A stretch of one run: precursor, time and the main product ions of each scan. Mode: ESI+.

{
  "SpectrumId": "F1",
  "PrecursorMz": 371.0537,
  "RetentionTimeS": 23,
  "data": [[59.0596,0.356],[116.9614,0.371],[129.0451,0.068],[134.9979,0.052],[195.0243,1.000],[206.9659,0.311],[268.2473,0.281],[268.9338,0.049],[288.9708,0.216],[289.0775,0.076],[310.9827,0.158],[328.9821,0.108],[328.9965,0.041]]
}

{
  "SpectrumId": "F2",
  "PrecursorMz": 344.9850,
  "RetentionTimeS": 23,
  "data": [[104.9864,0.269],[180.9662,0.047],[262.9665,1.000],[285.0516,0.049],[328.0714,0.021]]
}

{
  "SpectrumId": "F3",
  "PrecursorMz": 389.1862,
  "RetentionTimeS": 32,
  "data": [[105.0697,0.220],[105.0816,0.031],[106.0739,0.121],[107.0768,0.030],[116.9675,0.301],[129.0539,0.022],[152.9872,0.054],[195.0366,1.000],[283.1049,0.024],[328.9963,0.026],[371.0481,0.205],[372.3226,0.060],[389.1877,0.379]]
}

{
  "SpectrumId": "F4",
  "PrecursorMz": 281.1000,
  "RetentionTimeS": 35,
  "data": [[93.0725,0.088],[98.9777,0.417],[100.9734,0.220],[113.0584,0.116],[119.0428,0.104],[119.0517,0.228],[150.0315,0.128],[158.9983,0.367],[159.0309,0.184],[160.9946,0.387],[177.0454,0.097],[177.0829,0.097],[194.9158,0.076],[202.0559,0.149],[203.0549,0.227],[207.1062,0.079],[208.1128,0.079],[219.0826,0.108],[221.0558,0.176],[221.1581,0.081],[264.1601,0.237],[281.1020,1.000]]
}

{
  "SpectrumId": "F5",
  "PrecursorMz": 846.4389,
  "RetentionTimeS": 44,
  "data": [[119.0862,0.087],[281.1412,0.046],[415.2109,1.000],[432.2373,0.431],[846.4433,0.232]]
}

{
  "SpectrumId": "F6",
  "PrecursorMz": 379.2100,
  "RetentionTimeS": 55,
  "data": [[55.0563,0.037],[149.0229,0.533],[172.9417,0.114],[195.0340,0.040],[196.9440,0.041],[214.9540,1.000],[215.1866,0.085],[232.9622,0.187],[251.1985,0.126],[256.9674,0.266],[256.9995,0.127],[258.9607,0.406],[274.9693,0.048],[275.0098,0.293],[280.2271,0.048],[308.2249,0.076],[318.9740,0.064],[318.9988,0.135],[326.2315,0.547],[344.2417,0.228],[362.2535,0.515],[379.2114,0.169]]
}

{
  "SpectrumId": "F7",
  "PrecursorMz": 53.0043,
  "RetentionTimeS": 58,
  "data": [[53.0043,1.000]]
}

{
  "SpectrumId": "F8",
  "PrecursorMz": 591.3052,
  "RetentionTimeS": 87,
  "data": [[59.0629,0.072],[89.0620,0.007],[133.0869,0.032],[165.0898,0.012],[177.1160,0.026],[248.2090,0.015],[291.2336,0.030],[292.2317,0.023],[448.2569,0.037],[511.4412,0.039],[574.4048,0.248],[591.3063,1.000]]
}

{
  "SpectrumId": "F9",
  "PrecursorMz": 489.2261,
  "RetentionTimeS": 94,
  "data": [[105.0702,0.279],[119.0467,0.095],[121.0670,0.019],[195.0345,0.073],[211.0639,0.126],[229.0751,0.026],[271.0834,0.019],[341.0222,0.043],[360.2115,0.022],[369.1743,0.089],[383.1432,0.057],[426.9459,0.024],[428.9399,0.024],[429.2476,0.036],[452.7235,0.025],[472.3318,0.038],[489.2315,1.000]]
}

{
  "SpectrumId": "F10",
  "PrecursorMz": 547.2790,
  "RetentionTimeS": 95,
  "data": [[59.0624,0.174],[59.0844,0.006],[89.0613,0.010],[119.0847,0.009],[122.0640,0.009],[291.2360,0.008],[292.2335,0.016],[324.8958,0.005],[338.9469,0.005],[380.9969,0.007],[404.2331,0.007],[427.0121,0.029],[467.4247,0.006],[487.0266,0.018],[489.2118,0.006],[530.3754,0.053],[547.2776,1.000]]
}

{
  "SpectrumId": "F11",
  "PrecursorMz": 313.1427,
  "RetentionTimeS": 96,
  "data": [[65.0376,0.022],[91.0553,0.846],[118.0882,0.083],[119.0910,0.088],[121.0310,0.024],[149.0230,1.000],[205.0874,0.253],[239.0671,0.044],[252.9203,0.040],[271.9469,0.029],[296.1932,0.061],[296.2094,0.028],[296.2486,0.055],[313.1409,0.420]]
}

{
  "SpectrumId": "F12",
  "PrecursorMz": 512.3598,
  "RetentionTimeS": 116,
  "data": [[86.0982,0.014],[124.9996,0.017],[184.0734,0.366],[185.0761,0.164],[186.0780,0.128],[327.2010,0.025],[494.3543,0.041],[495.4005,0.010],[512.3612,1.000]]
}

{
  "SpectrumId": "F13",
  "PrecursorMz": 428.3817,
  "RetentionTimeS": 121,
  "data": [[59.0625,0.479],[271.1566,0.042],[325.3319,0.059],[327.0745,0.053],[383.3310,0.494],[411.1734,0.059],[411.2647,0.015],[411.2989,0.088],[411.3571,0.022],[428.3838,1.000]]
}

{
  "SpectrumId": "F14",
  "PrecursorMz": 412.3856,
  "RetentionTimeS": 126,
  "data": [[59.0626,0.747],[87.0451,0.054],[100.1138,0.134],[148.8900,0.023],[149.0231,0.041],[150.0228,0.025],[175.1320,0.086],[195.0333,0.026],[218.0200,0.052],[232.9822,0.205],[233.1759,0.023],[250.9940,0.065],[274.9370,0.074],[293.0028,0.195],[311.0030,0.020],[311.0184,0.059],[324.3225,0.027],[352.0392,0.094],[367.2707,0.064],[395.2617,0.449],[395.3008,0.044],[412.3896,1.000]]
}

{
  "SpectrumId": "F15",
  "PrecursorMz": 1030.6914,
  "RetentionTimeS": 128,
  "data": [[184.0699,0.012],[356.3501,0.008],[492.3399,0.048],[510.3260,0.039],[510.3594,0.033],[532.3451,0.075],[927.3662,0.093],[1019.6894,0.069],[1019.7234,0.148],[1030.6895,1.000]]
}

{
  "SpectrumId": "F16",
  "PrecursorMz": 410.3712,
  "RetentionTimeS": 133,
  "data": [[57.0738,0.018],[59.0627,0.420],[71.0867,0.041],[113.1316,0.039],[115.0761,0.061],[149.0231,0.854],[167.0329,0.070],[195.0340,0.023],[261.1486,0.073],[279.1570,0.072],[393.2263,0.344],[393.2877,0.027],[393.3323,0.023],[410.3731,1.000]]
}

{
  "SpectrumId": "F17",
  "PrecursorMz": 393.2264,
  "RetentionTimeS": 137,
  "data": [[59.0617,0.123],[116.9703,0.116],[149.0224,1.000],[199.1197,0.113],[212.9180,0.078],[234.9054,0.123],[271.9474,0.132],[272.9351,0.132],[272.9514,0.044],[274.9288,0.177],[310.9630,0.047],[375.3434,0.207],[376.2620,0.242],[393.2302,0.106]]
}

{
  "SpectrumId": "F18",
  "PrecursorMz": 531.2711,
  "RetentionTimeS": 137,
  "data": [[119.0854,0.325],[133.0664,0.041],[195.0324,0.024],[307.1211,0.020],[348.8016,0.096],[397.1975,0.080],[408.8660,0.116],[408.9787,0.035],[410.9319,0.081],[411.1579,0.023],[470.9880,0.025],[513.2558,0.013],[531.2656,1.000]]
}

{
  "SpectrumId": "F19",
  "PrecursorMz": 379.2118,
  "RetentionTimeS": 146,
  "data": [[76.0364,0.078],[95.0841,0.109],[101.0572,0.092],[149.0223,0.304],[172.9393,0.070],[196.9416,0.093],[214.9530,1.000],[232.0721,0.062],[249.0686,0.112],[250.0911,0.064],[251.2007,0.262],[256.9586,0.135],[256.9977,0.065],[258.9421,0.086],[258.9618,0.410],[275.0077,0.236],[280.0966,0.230],[308.2315,0.201],[326.2329,0.533],[344.2507,0.378],[362.2181,0.078],[362.2563,0.499]]
}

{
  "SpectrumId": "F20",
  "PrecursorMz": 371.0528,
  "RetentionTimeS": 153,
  "data": [[59.0619,0.522],[60.8910,0.023],[111.0430,0.020],[114.9552,0.021],[116.9694,0.283],[129.0566,0.066],[134.9778,0.034],[148.8885,0.024],[195.0324,0.725],[195.0544,0.081],[232.9830,0.104],[250.9928,0.108],[268.2596,0.374],[268.9385,0.032],[292.9145,0.066],[295.1846,0.067],[299.1600,0.067],[310.8749,0.034],[311.0068,0.086],[328.9994,0.106],[353.0293,0.182],[371.0546,1.000]]
}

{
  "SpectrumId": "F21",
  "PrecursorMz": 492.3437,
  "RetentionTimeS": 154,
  "data": [[86.0976,0.010],[124.9994,0.007],[163.0143,0.020],[251.0478,0.052],[307.1096,0.083],[363.1711,0.209],[397.0826,0.005],[419.2380,0.129],[433.2696,0.048],[457.3351,0.019],[475.1754,0.007],[475.2958,0.247],[492.3441,1.000]]
}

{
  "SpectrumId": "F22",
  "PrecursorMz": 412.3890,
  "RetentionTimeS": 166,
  "data": [[59.0625,0.585],[87.0457,0.058],[100.1115,0.093],[115.0726,0.065],[149.0267,0.055],[175.1317,0.112],[203.1271,0.075],[217.0216,0.044],[232.9807,0.182],[250.9927,0.167],[274.9355,0.070],[291.9562,0.062],[293.0019,0.178],[311.0115,0.066],[352.0285,0.082],[352.0418,0.096],[367.2624,0.104],[377.2790,0.047],[395.2360,0.060],[395.2638,0.291],[395.3868,0.219],[412.3878,1.000]]
}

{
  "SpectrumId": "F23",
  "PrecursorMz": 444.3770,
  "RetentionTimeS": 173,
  "data": [[59.0627,0.458],[133.0860,0.021],[175.9171,0.012],[235.9764,0.014],[299.1636,0.023],[315.1783,0.083],[347.3221,0.067],[399.2511,0.116],[409.2530,0.027],[427.3081,0.287],[444.3771,1.000]]
}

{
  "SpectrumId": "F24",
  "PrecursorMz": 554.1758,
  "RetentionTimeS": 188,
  "data": [[73.0481,0.025],[207.0323,0.065],[223.0640,0.268],[225.0436,0.032],[266.9995,0.146],[281.0509,0.192],[285.0078,0.039],[297.0828,0.058],[299.0606,0.036],[341.0211,0.037],[355.0701,0.697],[371.1015,1.000],[429.0944,0.021],[445.1184,0.023],[519.1423,0.050],[537.1513,0.067],[554.1755,0.210]]
}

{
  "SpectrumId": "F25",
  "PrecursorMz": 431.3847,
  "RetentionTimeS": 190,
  "data": [[116.9679,0.122],[134.9796,0.031],[152.9940,0.030],[163.1505,0.038],[173.1299,0.089],[195.0353,0.502],[199.1957,0.020],[208.1729,0.035],[209.1855,0.049],[226.1772,0.040],[227.1835,0.029],[228.1968,0.113],[228.2100,0.022],[237.0832,0.845],[244.1890,0.109],[311.2908,0.047],[312.2985,0.225],[371.0621,0.032],[371.2252,0.093],[414.2915,0.054],[414.3771,0.020],[431.3895,1.000]]
}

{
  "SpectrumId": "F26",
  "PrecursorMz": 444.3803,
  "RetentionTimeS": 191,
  "data": [[59.0628,0.625],[151.0966,0.019],[165.0901,0.014],[299.1589,0.014],[310.2203,0.034],[315.1719,0.037],[339.9969,0.020],[347.3089,0.013],[347.3203,0.013],[367.3340,0.016],[399.2557,0.037],[427.3020,0.118],[444.3779,1.000]]
}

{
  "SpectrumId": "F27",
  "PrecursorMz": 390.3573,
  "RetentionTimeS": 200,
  "data": [[116.9678,0.332],[117.9721,0.190],[134.9769,0.048],[135.9826,0.030],[152.9887,0.041],[153.9880,0.022],[177.0244,0.025],[195.0352,1.000],[196.0387,0.944],[196.0627,0.027],[337.2923,0.027],[349.0705,0.039],[354.2697,0.024],[355.2831,0.063],[372.0571,0.341],[373.1873,0.024],[373.2693,0.020],[373.3144,0.050],[390.3516,0.161]]
}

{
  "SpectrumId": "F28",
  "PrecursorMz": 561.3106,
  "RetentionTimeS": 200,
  "data": [[217.0172,1.000],[309.2019,0.022],[367.2861,0.132],[423.2341,0.039],[443.2719,0.053],[451.1436,0.106],[499.1537,0.047],[501.1589,0.042],[541.2298,0.068],[561.3171,0.259]]
}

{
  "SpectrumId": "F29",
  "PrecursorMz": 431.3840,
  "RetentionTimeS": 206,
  "data": [[59.0628,0.030],[116.9677,0.190],[134.9782,0.029],[163.1456,0.027],[175.1466,0.022],[193.1579,0.029],[195.0352,0.713],[198.1877,0.025],[228.1959,0.073],[237.0828,1.000],[244.1924,0.055],[244.2500,0.041],[312.2941,0.050],[431.3829,0.761]]
}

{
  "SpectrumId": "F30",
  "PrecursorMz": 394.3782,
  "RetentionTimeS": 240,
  "data": [[59.0628,1.000],[149.0229,0.027],[195.1221,0.077],[232.9825,0.066],[293.0042,0.058],[311.0137,0.030],[377.2468,0.021],[377.3264,0.099],[394.3794,0.472]]
}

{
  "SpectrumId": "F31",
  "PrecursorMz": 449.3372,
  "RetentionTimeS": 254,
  "data": [[59.0627,0.944],[195.0362,0.049],[255.0107,0.021],[256.9662,0.020],[387.0991,0.024],[388.9826,0.029],[449.3362,1.000]]
}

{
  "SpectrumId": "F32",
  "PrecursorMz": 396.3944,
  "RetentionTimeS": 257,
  "data": [[59.0628,1.000],[71.0863,0.033],[101.0598,0.077],[113.1324,0.035],[149.0232,0.573],[249.0757,0.066],[261.1472,0.058],[379.2112,0.287],[379.2537,0.022],[396.3939,0.332]]
}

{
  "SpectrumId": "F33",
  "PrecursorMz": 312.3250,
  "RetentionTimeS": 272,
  "data": [[57.0726,0.010],[118.0866,0.429],[133.1019,0.010],[149.0215,0.010],[183.1003,0.009],[221.1172,0.041],[239.1288,0.022],[267.1707,0.009],[277.1424,0.018],[277.1729,0.011],[295.1920,0.129],[312.3263,1.000]]
}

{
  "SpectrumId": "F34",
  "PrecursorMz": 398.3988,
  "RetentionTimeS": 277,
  "data": [[59.0628,0.325],[60.0657,0.088],[149.1317,0.025],[163.1477,0.020],[303.3050,0.073],[304.3031,0.020],[321.3162,0.117],[338.3415,1.000],[339.3445,0.182],[357.3120,0.045],[381.2531,0.030],[398.3970,0.223]]
}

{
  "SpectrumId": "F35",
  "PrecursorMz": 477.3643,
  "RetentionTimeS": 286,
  "data": [[59.0625,0.584],[195.0361,0.063],[234.8904,0.020],[305.0312,0.023],[380.3393,0.017],[436.3087,0.036],[460.2955,0.055],[477.3710,1.000]]
}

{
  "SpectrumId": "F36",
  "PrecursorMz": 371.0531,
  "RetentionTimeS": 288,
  "data": [[57.0724,0.028],[59.0619,0.278],[116.9687,0.249],[118.9816,0.020],[129.0557,0.021],[134.9745,0.115],[148.8940,0.060],[184.8508,0.038],[195.0361,0.515],[232.9847,0.158],[250.9959,0.030],[268.2571,0.104],[268.2690,0.038],[268.9558,0.062],[292.9987,0.080],[294.9979,0.081],[310.9996,0.215],[329.0065,0.209],[353.0587,0.053],[354.2351,0.053],[355.0739,0.142],[371.0529,1.000]]
}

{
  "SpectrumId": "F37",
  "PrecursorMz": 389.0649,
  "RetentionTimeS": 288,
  "data": [[116.9682,0.269],[134.9785,0.035],[195.0360,1.000],[371.0539,0.200],[389.0650,0.077]]
}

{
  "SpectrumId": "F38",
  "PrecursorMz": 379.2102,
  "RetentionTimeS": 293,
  "data": [[149.0222,0.429],[172.9436,0.134],[196.9518,0.090],[214.9525,0.409],[215.1800,0.079],[217.0173,0.118],[232.9609,0.115],[251.1980,0.378],[256.9651,0.142],[258.9583,0.168],[269.2138,0.088],[280.2237,0.094],[308.2211,0.301],[318.9666,0.115],[318.9890,0.110],[326.2319,0.939],[336.9904,0.128],[344.2401,0.224],[361.2820,0.082],[362.2550,1.000],[362.2942,0.082],[379.2125,0.141]]
}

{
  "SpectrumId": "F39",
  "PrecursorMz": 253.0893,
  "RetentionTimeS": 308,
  "data": [[59.0627,0.465],[88.9364,0.021],[114.9509,0.022],[116.9678,0.702],[134.9775,0.066],[152.9885,0.023],[195.0354,1.000],[253.0890,0.102]]
}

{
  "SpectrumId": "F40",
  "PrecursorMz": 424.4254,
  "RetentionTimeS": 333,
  "data": [[59.0626,1.000],[59.0856,0.024],[87.0477,0.023],[89.0613,0.041],[101.0649,0.022],[133.0884,0.040],[149.0226,0.145],[177.1114,0.032],[195.0372,0.056],[195.1209,0.020],[230.2511,0.051],[239.1488,0.237],[279.1534,0.024],[364.1994,0.042],[379.2059,0.061],[407.2313,0.024],[407.2830,0.076],[407.3323,0.324],[424.4264,0.498]]
}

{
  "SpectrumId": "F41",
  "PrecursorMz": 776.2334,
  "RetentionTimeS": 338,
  "data": [[147.0634,0.012],[149.0428,0.011],[221.0830,0.013],[223.0618,0.056],[266.9970,0.052],[281.0493,0.136],[285.0120,0.014],[297.0839,0.050],[299.0586,0.039],[341.0165,0.118],[355.0695,0.380],[359.0299,0.016],[371.0993,0.368],[389.1170,0.025],[415.0371,0.020],[429.0902,0.199],[445.1176,0.204],[503.1054,0.126],[519.1238,0.016],[519.1392,0.016],[741.1929,0.115],[776.2288,1.000]]
}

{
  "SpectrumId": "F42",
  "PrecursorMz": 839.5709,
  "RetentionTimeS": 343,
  "data": [[579.5331,1.000],[822.5452,0.102],[839.5729,0.126]]
}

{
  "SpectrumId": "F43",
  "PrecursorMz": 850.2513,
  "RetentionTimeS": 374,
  "data": [[221.0846,0.008],[223.0629,0.024],[266.9984,0.025],[281.0507,0.067],[297.0823,0.029],[299.0609,0.011],[341.0179,0.076],[355.0694,0.332],[359.0290,0.012],[371.1004,0.253],[389.1099,0.009],[415.0356,0.013],[429.0881,0.123],[445.1189,0.151],[463.1277,0.010],[503.1061,0.039],[519.1389,0.028],[577.1257,0.023],[593.1558,0.011],[799.1816,0.008],[815.2130,0.120],[850.2460,1.000]]
}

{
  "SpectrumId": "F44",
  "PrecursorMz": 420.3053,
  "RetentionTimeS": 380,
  "data": [[59.0625,0.303],[129.0166,0.098],[139.0035,0.056],[149.0226,0.022],[157.0159,0.101],[185.0776,0.140],[217.0381,0.043],[252.9804,0.047],[273.0961,0.212],[284.9785,0.050],[297.0058,0.063],[313.0000,0.162],[313.0284,0.026],[325.0371,0.218],[329.1760,0.040],[355.0858,0.041],[385.3343,0.072],[403.1321,0.133],[403.2222,0.125],[403.2397,0.110],[403.2576,0.074],[420.3061,1.000]]
}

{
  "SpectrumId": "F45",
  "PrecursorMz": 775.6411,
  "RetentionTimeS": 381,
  "data": [[184.0730,0.239],[717.5869,1.000],[775.6409,0.120]]
}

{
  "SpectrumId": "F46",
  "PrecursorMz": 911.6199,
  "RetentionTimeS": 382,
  "data": [[184.0733,0.164],[717.5891,1.000],[911.6163,0.193]]
}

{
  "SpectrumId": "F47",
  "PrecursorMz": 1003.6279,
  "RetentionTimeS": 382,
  "data": [[59.0626,0.031],[195.0349,0.116],[253.0893,0.227],[809.6016,1.000],[945.5735,0.191],[1003.6320,0.405]]
}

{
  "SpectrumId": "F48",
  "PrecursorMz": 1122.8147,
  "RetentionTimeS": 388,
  "data": [[556.5062,0.020],[579.5151,0.031],[579.5261,0.064],[680.5059,0.083],[717.5691,0.069],[718.5880,0.034],[737.2114,0.017],[739.5687,0.557],[740.5729,0.194],[740.6089,0.035],[755.5470,0.035],[789.4938,0.048],[790.4716,0.012],[790.4974,0.018],[790.5439,0.012],[909.5182,0.026],[909.5599,0.019],[1122.8202,1.000]]
}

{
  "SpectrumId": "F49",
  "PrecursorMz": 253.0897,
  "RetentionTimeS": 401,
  "data": [[59.0627,0.445],[88.9370,0.024],[116.9679,0.657],[134.9788,0.053],[152.9893,0.026],[195.0357,1.000],[253.0890,0.134]]
}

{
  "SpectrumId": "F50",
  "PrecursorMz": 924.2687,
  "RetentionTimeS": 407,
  "data": [[221.0839,0.009],[223.0626,0.015],[266.9975,0.020],[281.0520,0.052],[297.0833,0.022],[299.0620,0.011],[341.0186,0.069],[355.0698,0.255],[359.0298,0.014],[371.1017,0.240],[415.0347,0.011],[429.0880,0.191],[445.1200,0.142],[503.1079,0.026],[519.1373,0.025],[577.1296,0.009],[593.1558,0.006],[651.1430,0.011],[667.1649,0.009],[873.2088,0.007],[889.2339,0.121],[924.2697,1.000]]
}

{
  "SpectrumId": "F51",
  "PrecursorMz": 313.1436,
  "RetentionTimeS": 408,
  "data": [[59.0637,0.038],[91.0555,0.721],[118.0862,0.031],[149.0231,1.000],[205.0866,0.323],[222.1184,0.032],[295.1912,0.122],[296.1972,0.081],[313.1463,0.257]]
}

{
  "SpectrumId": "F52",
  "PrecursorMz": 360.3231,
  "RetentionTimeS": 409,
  "data": [[105.0344,0.259],[127.0365,0.036],[145.0473,0.035],[163.0738,0.996],[240.2656,0.022],[306.1901,0.050],[318.9687,0.025],[324.2216,0.032],[325.1132,0.059],[343.0967,0.079],[343.1547,0.183],[343.1907,0.069],[343.2342,0.115],[360.3250,1.000]]
}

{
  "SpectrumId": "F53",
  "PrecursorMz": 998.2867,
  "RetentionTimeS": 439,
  "data": [[221.0848,0.007],[223.0620,0.011],[266.9989,0.014],[281.0507,0.038],[297.0807,0.011],[299.0616,0.009],[341.0177,0.050],[355.0695,0.165],[359.0294,0.010],[371.1006,0.177],[415.0362,0.009],[429.0880,0.125],[445.1194,0.116],[503.1067,0.061],[519.1368,0.022],[593.1581,0.005],[725.1669,0.006],[947.2216,0.006],[963.2457,0.096],[998.2836,1.000]]
}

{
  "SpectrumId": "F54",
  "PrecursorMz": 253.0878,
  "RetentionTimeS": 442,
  "data": [[59.0630,0.429],[88.9372,0.022],[116.9681,0.665],[134.9783,0.050],[152.9889,0.031],[195.0368,1.000],[253.0900,0.104]]
}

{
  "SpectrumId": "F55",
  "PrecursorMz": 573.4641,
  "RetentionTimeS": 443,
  "data": [[59.0626,0.305],[195.0358,0.250],[264.2613,0.025],[327.2517,0.019],[384.3235,0.020],[411.0380,0.088],[440.3774,0.073],[571.6739,0.025],[573.4578,1.000]]
}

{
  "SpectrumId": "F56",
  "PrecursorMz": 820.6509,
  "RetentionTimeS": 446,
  "data": [[184.0732,0.113],[762.5993,1.000],[820.6520,0.167]]
}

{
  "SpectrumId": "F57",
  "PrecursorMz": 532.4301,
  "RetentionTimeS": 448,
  "data": [[55.0197,0.032],[59.0634,0.020],[116.9666,0.088],[133.0877,0.031],[143.0178,0.316],[195.0355,1.000],[196.0410,0.049],[329.2182,0.392],[338.2353,0.037],[338.2521,0.024],[435.3619,0.069],[452.3854,0.113],[515.3449,0.079],[515.3754,0.030],[515.4095,0.837],[532.4337,0.544]]
}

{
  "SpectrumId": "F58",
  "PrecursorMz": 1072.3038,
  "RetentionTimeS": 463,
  "data": [[221.0850,0.006],[223.0618,0.006],[267.0000,0.009],[281.0521,0.032],[295.1068,0.005],[297.0831,0.008],[299.0669,0.008],[341.0189,0.039],[355.0697,0.135],[359.0282,0.009],[371.1005,0.129],[415.0367,0.011],[429.0884,0.096],[445.1196,0.096],[503.1116,0.043],[519.1339,0.024],[577.1157,0.012],[784.5961,0.006],[815.2324,0.006],[1037.2673,0.084],[1037.3134,0.005],[1072.3053,1.000]]
}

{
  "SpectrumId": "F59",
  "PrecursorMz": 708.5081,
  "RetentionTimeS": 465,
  "data": [[439.2025,0.043],[495.2660,0.188],[551.3265,0.220],[607.3914,0.331],[663.4540,0.688],[708.5118,1.000]]
}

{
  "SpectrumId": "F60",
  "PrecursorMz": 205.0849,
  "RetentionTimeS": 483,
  "data": [[63.9287,0.141],[78.9531,0.151],[84.9972,0.151],[103.0081,0.217],[104.9564,0.077],[119.9800,0.221],[121.0241,0.194],[122.9418,0.447],[127.9566,0.142],[128.9567,0.072],[140.9548,0.090],[145.0544,0.091],[149.0235,0.077],[150.9438,0.124],[162.1313,0.128],[163.0612,0.193],[163.9677,1.000],[169.9673,0.197],[170.1153,0.099],[170.9656,0.115],[188.0700,0.164],[205.0837,0.343]]
}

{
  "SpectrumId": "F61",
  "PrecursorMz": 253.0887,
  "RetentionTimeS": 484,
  "data": [[59.0629,0.397],[116.9678,0.589],[134.9779,0.053],[152.9886,0.022],[195.0356,1.000],[253.0889,0.108]]
}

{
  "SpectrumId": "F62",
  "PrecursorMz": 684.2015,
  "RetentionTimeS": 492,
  "data": [[147.0645,0.011],[207.0313,0.020],[221.0832,0.041],[223.0644,0.009],[225.0435,0.008],[267.0002,0.018],[281.0493,0.029],[295.0988,0.008],[299.0620,0.008],[324.9946,0.007],[341.0173,0.144],[355.0670,0.106],[355.1142,0.008],[359.0283,0.033],[371.1017,0.008],[400.9765,0.016],[429.0874,0.282],[475.0027,0.007],[489.0614,0.009],[563.0668,0.006],[684.2010,1.000]]
}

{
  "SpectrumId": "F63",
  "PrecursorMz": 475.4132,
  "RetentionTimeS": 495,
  "data": [[85.0982,0.023],[107.0494,0.526],[121.0655,0.049],[149.0585,0.814],[163.1107,0.291],[167.0694,0.390],[205.1245,0.072],[251.0440,0.072],[295.1999,0.053],[307.1049,0.108],[313.2041,0.035],[363.1703,0.139],[415.1767,0.030],[419.2335,0.155],[419.3522,1.000],[440.3256,0.213],[457.3299,0.058],[458.3307,0.024],[475.4093,0.600]]
}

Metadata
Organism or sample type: Homo sapiens
Method: positive mode
Material: lipid standards
Run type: standard
Title: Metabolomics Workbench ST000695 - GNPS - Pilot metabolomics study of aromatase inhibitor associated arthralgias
